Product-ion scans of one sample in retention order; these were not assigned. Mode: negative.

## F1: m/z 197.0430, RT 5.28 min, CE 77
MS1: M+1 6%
45.9934	3
59.0140	3
61.9884	100
76.9701	2
126.0563	4
154.9475	2
178.9840	11

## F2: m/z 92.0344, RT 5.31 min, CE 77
43.0100	4
47.0012	3
61.0206	100
92.0346	74

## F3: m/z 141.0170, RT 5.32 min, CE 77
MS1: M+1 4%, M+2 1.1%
59.0139	100
97.0659	2

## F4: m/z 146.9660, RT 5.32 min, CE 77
45.9935	3
61.9884	100

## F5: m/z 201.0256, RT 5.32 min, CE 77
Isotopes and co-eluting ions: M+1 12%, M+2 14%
59.0139	100
157.0358	6
159.0151	2
201.0256	12

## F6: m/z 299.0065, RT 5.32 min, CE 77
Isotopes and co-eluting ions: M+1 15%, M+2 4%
59.0139	74
61.9885	8
102.9389	3
174.9926	31
201.0257	6
217.0031	100
226.0682	3

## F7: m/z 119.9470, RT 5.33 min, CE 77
45.9935	4
61.9884	100
119.9473	6

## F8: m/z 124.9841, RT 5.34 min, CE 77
45.9935	4
61.9884	100

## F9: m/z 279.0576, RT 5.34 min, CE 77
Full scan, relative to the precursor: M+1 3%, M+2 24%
50.0279	4
57.9336	4
59.0139	11
61.9884	100
65.9303	3
104.0602	3
124.9844	15
136.1076	34
152.1796	3
153.1901	4
190.9757	4

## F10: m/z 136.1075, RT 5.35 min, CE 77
66.0099	1
136.1076	100

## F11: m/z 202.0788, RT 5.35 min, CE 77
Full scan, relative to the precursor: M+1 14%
59.0139	100
61.9884	9
159.0333	6
174.9929	3

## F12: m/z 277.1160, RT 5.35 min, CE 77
59.0140	14
61.9883	31
76.0340	3
77.8715	2
136.1075	100
204.2607	3
234.0939	4
236.1094	10
256.7882	3

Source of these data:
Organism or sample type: Mus musculus
MS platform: Thermo orbitrap exploris 240
Genotype: MBC knockout
Time: 6 h
Material: differentiated brown adipocytes
Treatment: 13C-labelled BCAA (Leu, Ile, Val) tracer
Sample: chromatography: HILIC; ACQUITY UPLC BEH Amide (100 × 2.1mm, 1.7um); Cell
Data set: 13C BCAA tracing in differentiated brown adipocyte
